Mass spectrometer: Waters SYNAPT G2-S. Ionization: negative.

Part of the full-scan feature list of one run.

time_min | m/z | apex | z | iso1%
9.60 | 323.189 | 2.0e3 | - | -
9.60 | 632.299 | 1.3e3 | - | -
9.60 | 603.330 | 1.0e3 | - | -
9.60 | 600.483 | 9.2e2 | - | -
9.60 | 304.203 | 5.6e2 | - | -
9.60 | 600.536 | 5.4e2 | - | -
9.60 | 600.604 | 5.2e2 | - | -
9.60 | 600.519 | 4.4e2 | - | -
9.62 | 271.228 | 3.9e3 | - | -
9.62 | 1167.532 | 3.5e3 | 1 | 76
9.62 | 878.497 | 3.5e3 | - | -
9.62 | 598.207 | 3.1e3 | - | -
9.62 | 583.196 | 1.3e3 | - | -
9.62 | 259.243 | 1.2e3 | - | -
9.62 | 214.049 | 8.3e2 | - | -
9.62 | 609.211 | 7.6e2 | - | -
9.62 | 599.380 | 6.5e2 | - | -
9.63 | 995.606 | 2.9e3 | - | -
9.63 | 776.379 | 2.7e3 | - | -
9.63 | 409.235 | 1.7e3 | - | -
9.63 | 600.504 | 5.7e2 | - | -
9.63 | 241.012 | 5.2e2 | - | -
9.63 | 596.191 | 4.2e2 | - | -
9.65 | 830.495 | 2.6e3 | 1 | 54
9.65 | 505.256 | 2.2e3 | - | -
9.65 | 392.226 | 2.0e3 | - | -
9.65 | 556.299 | 1.8e3 | - | -
9.65 | 838.561 | 1.4e3 | 1 | 50
9.65 | 669.322 | 1.3e3 | - | -
9.65 | 419.256 | 6.1e2 | - | -
9.65 | 600.279 | 5.7e2 | - | -
9.65 | 455.187 | 5.5e2 | - | -
9.65 | 379.212 | 5.2e2 | - | -
9.65 | 458.237 | 4.3e2 | - | -
9.67 | 1118.647 | 3.4e3 | 1 | 60
9.67 | 634.264 | 2.8e3 | - | -
9.67 | 578.300 | 2.3e3 | - | -
9.67 | 281.247 | 1.8e3 | - | -
9.67 | 1142.646 | 1.7e3 | - | -
9.67 | 940.555 | 1.1e3 | - | -
9.67 | 1179.585 | 1.1e3 | - | -
9.67 | 626.332 | 8.8e2 | - | -
9.67 | 315.048 | 8.0e2 | - | -
9.67 | 424.247 | 4.0e2 | - | -
9.68 | 438.262 | 2.6e3 | - | -
9.68 | 1143.529 | 2.3e3 | 1 | 89
9.68 | 728.242 | 1.4e3 | - | -
9.68 | 1111.591 | 1.0e3 | - | -
9.68 | 608.300 | 7.1e2 | - | -
9.68 | 351.220 | 5.3e2 | - | -
9.68 | 341.188 | 4.8e2 | - | -
9.70 | 664.343 | 2.6e3 | - | -
9.70 | 434.236 | 1.6e3 | - | -
9.70 | 584.234 | 1.4e3 | - | -
9.70 | 600.621 | 4.5e2 | - | -
9.73 | 429.300 | 2.1e3 | - | -
9.73 | 555.318 | 1.2e3 | - | -
9.73 | 480.272 | 1.2e3 | - | -
9.73 | 721.398 | 5.6e2 | - | -
9.75 | 858.529 | 2.9e3 | - | -
9.75 | 494.288 | 1.7e3 | 1 | 36
9.75 | 269.213 | 1.5e3 | - | -
9.75 | 989.563 | 7.7e2 | - | -
9.75 | 610.215 | 4.6e2 | - | -
9.76 | 616.195 | 3.6e3 | - | -
9.76 | 713.349 | 2.4e3 | - | -
9.76 | 367.214 | 2.0e3 | - | -
9.78 | 329.248 | 3.0e3 | - | -
9.78 | 656.317 | 3.0e3 | - | -
9.78 | 594.279 | 2.9e3 | 1 | 44
9.78 | 995.605 | 2.4e3 | - | -
9.78 | 625.334 | 1.9e3 | - | -
9.78 | 559.302 | 1.3e3 | - | -
9.78 | 836.508 | 1.1e3 | 1 | 53
9.78 | 964.552 | 9.4e2 | - | -
9.78 | 623.319 | 6.3e2 | - | -
9.78 | 497.267 | 5.7e2 | - | -
9.78 | 335.225 | 3.9e2 | - | -
9.80 | 554.299 | 3.0e3 | 1 | 27
9.80 | 812.510 | 2.2e3 | - | -
9.80 | 578.303 | 1.7e3 | - | -
9.80 | 112.986 | 1.3e3 | - | -
9.80 | 868.511 | 8.9e2 | - | -
9.80 | 814.521 | 8.6e2 | 1 | 46
9.80 | 580.298 | 6.4e2 | - | -
9.80 | 579.294 | 5.1e2 | - | -
9.82 | 813.534 | 3.0e3 | - | -
9.82 | 584.395 | 2.4e3 | 1 | 44
9.82 | 704.245 | 2.1e3 | 1 | 58
9.82 | 634.264 | 1.9e3 | - | -
9.82 | 505.255 | 1.8e3 | - | -
9.82 | 736.183 | 1.8e3 | 1 | 59
9.82 | 88.041 | 1.8e3 | - | -
9.82 | 370.132 | 1.5e3 | - | -
9.82 | 839.556 | 1.5e3 | - | -
9.82 | 343.227 | 1.3e3 | - | -
9.82 | 941.557 | 1.2e3 | - | -
9.82 | 634.330 | 1.2e3 | - | -
9.82 | 355.184 | 1.1e3 | - | -
9.82 | 714.353 | 1.0e3 | - | -
9.82 | 337.058 | 8.4e2 | - | -
9.82 | 714.430 | 7.6e2 | - | -
9.82 | 615.313 | 7.6e2 | - | -
9.82 | 433.234 | 7.6e2 | - | -
9.82 | 608.357 | 7.4e2 | - | -
9.82 | 451.246 | 6.8e2 | - | -
9.82 | 439.271 | 6.3e2 | - | -
9.82 | 540.284 | 5.8e2 | - | -
9.82 | 536.299 | 5.0e2 | - | -
9.83 | 233.155 | 3.8e3 | - | -
9.83 | 501.098 | 2.8e3 | 1 | 33
9.83 | 860.543 | 1.8e3 | - | -
9.83 | 802.394 | 1.2e3 | - | -
9.83 | 410.125 | 1.2e3 | - | -
9.83 | 591.371 | 1.1e3 | - | -
9.83 | 163.034 | 7.3e2 | - | -
9.83 | 412.246 | 6.7e2 | - | -
9.83 | 456.238 | 6.6e2 | - | -
9.83 | 878.512 | 5.6e2 | - | -
9.83 | 296.616 | 4.6e2 | - | -
9.85 | 584.320 | 2.1e3 | - | -
9.85 | 363.215 | 1.9e3 | - | -
9.85 | 664.343 | 1.8e3 | 1 | 26
9.85 | 327.190 | 1.8e3 | - | -
9.85 | 607.418 | 1.7e3 | - | -
9.85 | 735.413 | 9.6e2 | - | -
9.85 | 489.213 | 7.9e2 | - | -
9.85 | 809.488 | 7.8e2 | - | -
9.85 | 610.427 | 5.4e2 | - | -
9.85 | 702.437 | 4.2e2 | - | -
9.87 | 216.854 | 2.2e3 | - | -
9.87 | 522.282 | 2.0e3 | 1 | 26
9.87 | 411.241 | 1.3e3 | - | -
9.87 | 277.217 | 1.1e3 | - | -
9.87 | 256.846 | 8.4e2 | - | -
9.87 | 217.854 | 4.5e2 | - | -
9.87 | 176.895 | 4.4e2 | - | -
9.89 | 393.171 | 1.7e3 | 1 | 29
9.89 | 682.315 | 1.4e3 | - | -
9.89 | 683.338 | 1.1e3 | 1 | 68
9.89 | 528.271 | 1.0e3 | - | -
9.89 | 519.275 | 8.1e2 | - | -
9.89 | 626.339 | 6.5e2 | - | -
9.89 | 535.300 | 6.5e2 | - | -
9.89 | 463.287 | 5.7e2 | - | -
9.89 | 195.906 | 5.7e2 | - | -
9.89 | 913.504 | 5.0e2 | - | -
9.89 | 681.350 | 4.8e2 | - | -
9.89 | 142.925 | 4.4e2 | - | -
9.91 | 546.280 | 3.6e3 | 1 | 31
9.91 | 626.217 | 2.9e3 | - | -
9.91 | 754.246 | 2.7e3 | 1 | 50
9.91 | 391.124 | 2.7e3 | 1 | 30
9.91 | 570.280 | 2.5e3 | - | -
9.91 | 592.284 | 2.2e3 | 1 | 23
9.91 | 928.516 | 2.0e3 | 1 | 50
9.91 | 376.177 | 1.4e3 | - | -
9.91 | 566.344 | 1.3e3 | - | -
9.91 | 609.423 | 1.2e3 | - | -
9.91 | 432.118 | 1.0e3 | - | -
9.91 | 440.243 | 9.2e2 | 1 | 36
9.91 | 906.535 | 8.8e2 | - | -
9.91 | 740.268 | 7.9e2 | - | -
9.91 | 455.268 | 7.4e2 | - | -
9.91 | 387.217 | 7.0e2 | - | -
9.91 | 608.421 | 6.5e2 | - | -
9.91 | 337.183 | 6.5e2 | - | -
9.91 | 535.305 | 5.5e2 | - | -
9.91 | 506.287 | 5.5e2 | - | -
9.91 | 664.453 | 5.4e2 | - | -
9.91 | 682.353 | 4.9e2 | - | -
9.93 | 605.387 | 3.3e3 | 1 | 32
9.93 | 465.101 | 9.4e2 | - | -
9.93 | 695.339 | 6.2e2 | - | -
9.93 | 427.174 | 6.1e2 | - | -
9.93 | 481.299 | 5.6e2 | - | -
9.93 | 199.851 | 5.6e2 | - | -
9.93 | 753.380 | 4.7e2 | - | -
9.93 | 160.936 | 4.4e2 | - | -
9.93 | 741.378 | 4.3e2 | - | -
9.93 | 633.419 | 4.2e2 | - | -
9.93 | 701.349 | 4.0e2 | - | -
9.93 | 707.367 | 3.9e2 | - | -
9.95 | 766.465 | 4.0e3 | - | -
9.95 | 592.194 | 3.6e3 | - | -
9.95 | 686.274 | 1.7e3 | - | -
9.95 | 808.488 | 1.3e3 | - | -
9.95 | 639.371 | 9.1e2 | 1 | 40
9.95 | 392.124 | 7.4e2 | - | -
9.95 | 798.528 | 7.1e2 | - | -
9.95 | 499.294 | 5.5e2 | - | -
9.95 | 914.506 | 5.0e2 | - | -
9.95 | 395.246 | 4.9e2 | - | -
9.95 | 567.290 | 4.3e2 | - | -
9.95 | 549.401 | 4.0e2 | - | -
9.97 | 658.332 | 3.1e3 | - | -
9.97 | 492.308 | 2.3e3 | 1 | 38
9.97 | 871.531 | 1.6e3 | - | -
9.97 | 580.316 | 1.4e3 | - | -
9.97 | 822.526 | 1.2e3 | - | -
9.97 | 423.220 | 4.8e2 | - | -
9.97 | 497.281 | 4.6e2 | - | -
9.98 | 295.227 | 1.5e3 | - | -
9.98 | 947.606 | 1.4e3 | - | -
9.98 | 331.230 | 1.3e3 | - | -
9.98 | 730.259 | 7.9e2 | - | -
9.98 | 606.383 | 7.2e2 | - | -
9.98 | 324.199 | 6.5e2 | - | -
9.98 | 492.345 | 5.8e2 | - | -
9.98 | 403.213 | 5.0e2 | - | -
9.98 | 294.216 | 4.8e2 | - | -
9.98 | 251.131 | 4.6e2 | - | -
10.00 | 820.512 | 4.0e3 | - | -
10.00 | 680.246 | 2.2e3 | - | -
10.00 | 772.513 | 1.8e3 | - | -
10.00 | 625.288 | 1.6e3 | - | -
10.00 | 112.986 | 1.1e3 | - | -
10.00 | 676.302 | 7.5e2 | - | -
10.00 | 537.282 | 6.6e2 | - | -
10.00 | 858.542 | 6.2e2 | - | -
10.00 | 785.405 | 6.2e2 | - | -
10.00 | 349.158 | 5.2e2 | - | -
10.00 | 477.263 | 4.5e2 | - | -
10.00 | 520.307 | 4.4e2 | - | -
10.02 | 608.316 | 4.3e3 | 1 | 29
10.02 | 530.299 | 2.1e3 | - | -
10.02 | 690.359 | 1.1e3 | - | -
10.02 | 595.288 | 1.0e3 | - | -
10.02 | 854.515 | 9.8e2 | - | -
10.02 | 922.548 | 7.8e2 | - | -
10.02 | 414.267 | 7.1e2 | - | -
10.02 | 555.291 | 7.1e2 | - | -
10.02 | 788.505 | 6.5e2 | - | -
10.02 | 950.566 | 6.2e2 | - | -
10.02 | 464.285 | 5.5e2 | - | -
10.02 | 377.196 | 4.4e2 | - | -
10.02 | 887.529 | 4.0e2 | - | -
10.03 | 715.363 | 1.2e3 | 1 | 39
10.03 | 623.346 | 1.0e3 | - | -
10.03 | 613.298 | 9.3e2 | - | -
10.03 | 709.359 | 5.8e2 | - | -
10.03 | 497.289 | 5.5e2 | - | -
10.03 | 624.316 | 4.8e2 | - | -
10.05 | 602.218 | 2.9e3 | - | -
10.05 | 570.281 | 2.0e3 | - | -
10.05 | 610.334 | 2.0e3 | 1 | 37
10.05 | 722.459 | 1.5e3 | 1 | 51
10.05 | 360.190 | 1.3e3 | - | -
10.05 | 714.344 | 1.2e3 | - | -
10.05 | 425.108 | 8.2e2 | - | -
10.05 | 349.204 | 6.7e2 | - | -
10.05 | 580.288 | 6.4e2 | - | -
10.05 | 477.303 | 6.2e2 | - | -
10.05 | 508.340 | 5.7e2 | - | -
10.05 | 662.438 | 5.3e2 | - | -
10.05 | 495.272 | 5.1e2 | - | -
10.05 | 439.271 | 4.5e2 | - | -
10.07 | 431.116 | 3.7e3 | - | -
10.07 | 194.906 | 2.7e3 | - | -
10.07 | 479.283 | 2.1e3 | - | -
10.07 | 475.261 | 1.8e3 | - | -
10.07 | 415.317 | 1.3e3 | - | -
10.07 | 809.492 | 6.0e2 | - | -
10.07 | 578.345 | 5.5e2 | - | -
10.07 | 771.389 | 4.7e2 | - | -
10.07 | 519.776 | 4.3e2 | - | -
10.10 | 297.243 | 3.5e3 | - | -
10.10 | 313.238 | 1.9e3 | - | -
10.10 | 493.263 | 1.7e3 | 1 | 35
10.10 | 476.267 | 9.7e2 | - | -
10.10 | 459.229 | 9.2e2 | - | -
10.10 | 459.293 | 7.3e2 | - | -
10.10 | 462.204 | 4.6e2 | - | -
10.11 | 662.274 | 4.1e3 | 1 | 37
10.11 | 836.545 | 2.5e3 | 1 | 44
10.11 | 598.334 | 1.2e3 | - | -
10.11 | 564.290 | 5.6e2 | - | -
10.13 | 588.252 | 2.3e3 | - | -
10.13 | 537.253 | 1.5e3 | - | -
10.13 | 866.388 | 9.7e2 | - | -
10.15 | 526.293 | 3.5e3 | - | -
10.15 | 345.243 | 5.7e2 | - | -
10.17 | 546.280 | 1.9e3 | - | -
10.17 | 433.214 | 1.1e3 | - | -
10.17 | 510.282 | 7.8e2 | - | -
10.18 | 820.513 | 2.3e3 | - | -
10.18 | 772.513 | 1.9e3 | - | -
10.18 | 548.296 | 9.6e2 | - | -
10.18 | 1103.647 | 8.9e2 | - | -
10.18 | 541.481 | 7.5e2 | - | -
10.18 | 541.394 | 7.2e2 | - | -
10.18 | 832.530 | 6.2e2 | - | -
10.18 | 640.255 | 5.8e2 | - | -
10.18 | 886.454 | 4.7e2 | - | -
10.18 | 789.516 | 4.3e2 | - | -
10.20 | 557.320 | 3.1e3 | 1 | 36
10.20 | 584.355 | 3.1e3 | - | -
10.20 | 435.251 | 2.9e3 | - | -
10.20 | 532.298 | 2.4e3 | - | -
10.20 | 224.069 | 2.1e3 | - | -
10.20 | 409.234 | 1.7e3 | 1 | 34
10.20 | 842.550 | 1.3e3 | 1 | 56
10.20 | 1107.587 | 1.3e3 | - | -
10.20 | 391.225 | 8.6e2 | - | -
10.20 | 1025.633 | 6.9e2 | - | -
10.20 | 476.273 | 6.6e2 | - | -
10.20 | 876.560 | 6.4e2 | - | -
10.20 | 636.348 | 5.4e2 | - | -
10.20 | 620.355 | 4.0e2 | - | -
10.22 | 608.317 | 3.4e3 | 1 | 37
10.22 | 429.248 | 2.4e3 | 1 | 23
10.22 | 1001.654 | 1.3e3 | - | -
10.22 | 834.531 | 1.3e3 | - | -
10.22 | 550.314 | 1.1e3 | - | -
10.22 | 798.528 | 1.1e3 | 1 | 71
10.22 | 507.276 | 7.4e2 | - | -
10.22 | 816.537 | 5.4e2 | - | -
10.22 | 765.380 | 5.2e2 | - | -
10.22 | 924.555 | 4.5e2 | - | -
10.23 | 381.231 | 3.4e3 | 1 | 19
10.23 | 994.629 | 3.1e3 | - | -
10.23 | 634.332 | 2.0e3 | - | -
10.23 | 725.385 | 1.4e3 | 1 | 49
10.23 | 680.246 | 1.0e3 | - | -
10.23 | 712.183 | 8.8e2 | - | -
10.23 | 112.986 | 8.6e2 | - | -
10.23 | 704.376 | 4.5e2 | - | -
10.23 | 854.515 | 4.4e2 | - | -
10.25 | 541.269 | 3.4e3 | 1 | 37
10.25 | 327.233 | 1.7e3 | - | -
10.25 | 698.353 | 1.7e3 | - | -
10.25 | 596.319 | 7.2e2 | - | -
10.25 | 1094.650 | 6.7e2 | 1 | 88
10.25 | 526.304 | 5.0e2 | - | -
10.28 | 359.187 | 2.8e3 | - | -
10.28 | 552.292 | 2.3e3 | - | -
10.28 | 293.210 | 1.6e3 | - | -
10.28 | 787.469 | 1.6e3 | 1 | 56
10.28 | 502.292 | 1.3e3 | - | -
10.28 | 391.125 | 1.1e3 | - | -
10.28 | 650.366 | 7.0e2 | - | -
10.28 | 619.318 | 6.5e2 | - | -
10.28 | 758.472 | 5.1e2 | - | -
10.28 | 367.213 | 4.0e2 | - | -
10.30 | 969.549 | 3.7e3 | 1 | 52
10.30 | 425.257 | 2.6e3 | 1 | 20
10.30 | 194.906 | 1.9e3 | - | -
10.30 | 566.307 | 1.7e3 | - | -
10.30 | 558.258 | 1.6e3 | - | -
10.30 | 216.854 | 1.4e3 | - | -
10.30 | 748.474 | 1.4e3 | 1 | 43
10.30 | 613.197 | 1.0e3 | - | -
10.30 | 431.116 | 8.6e2 | - | -
10.30 | 913.503 | 8.4e2 | 1 | 54
10.30 | 666.360 | 7.7e2 | - | -
10.30 | 667.386 | 6.3e2 | - | -
10.30 | 594.305 | 5.6e2 | - | -
10.30 | 739.364 | 5.5e2 | - | -
10.31 | 594.340 | 3.4e3 | 1 | 32
10.31 | 437.267 | 2.0e3 | 1 | 19
10.31 | 519.232 | 1.8e3 | - | -
10.31 | 515.289 | 1.7e3 | - | -
10.31 | 464.287 | 1.1e3 | - | -
10.31 | 1002.625 | 9.0e2 | - | -
10.31 | 557.337 | 7.7e2 | - | -
10.31 | 508.302 | 7.2e2 | - | -
10.31 | 491.284 | 5.3e2 | - | -
10.31 | 755.383 | 4.4e2 | - | -
10.33 | 973.622 | 4.2e3 | - | -
10.33 | 1100.598 | 4.1e3 | 1 | 58
10.33 | 792.480 | 2.9e3 | 1 | 49
10.33 | 974.561 | 2.3e3 | 1 | 55
10.33 | 770.498 | 1.7e3 | - | -
10.33 | 563.269 | 1.6e3 | - | -
10.33 | 536.252 | 1.4e3 | - | -
10.33 | 930.706 | 1.1e3 | - | -
10.33 | 343.228 | 6.4e2 | - | -
10.33 | 669.308 | 5.2e2 | - | -
10.33 | 477.292 | 4.2e2 | - | -
10.33 | 662.364 | 4.1e2 | - | -
10.35 | 900.658 | 3.5e3 | 1 | 58
10.35 | 628.346 | 3.3e3 | 1 | 29
10.35 | 479.264 | 3.0e3 | - | -
10.35 | 1029.683 | 2.7e3 | - | -
10.35 | 608.356 | 2.6e3 | - | -
10.35 | 753.380 | 1.9e3 | - | -
10.35 | 469.283 | 1.8e3 | 1 | 27
10.35 | 595.317 | 1.1e3 | - | -
10.35 | 513.309 | 1.1e3 | 1 | 31
10.35 | 471.266 | 9.3e2 | - | -
10.35 | 669.295 | 9.1e2 | - | -
10.35 | 560.299 | 8.5e2 | - | -
10.35 | 840.478 | 8.4e2 | - | -
10.35 | 738.388 | 5.3e2 | - | -
10.35 | 842.589 | 4.8e2 | - | -
10.35 | 755.393 | 4.2e2 | - | -
10.35 | 685.354 | 4.2e2 | - | -
10.35 | 571.291 | 4.0e2 | - | -
10.37 | 528.308 | 4.2e3 | 1 | 27
10.37 | 525.301 | 1.7e3 | - | -
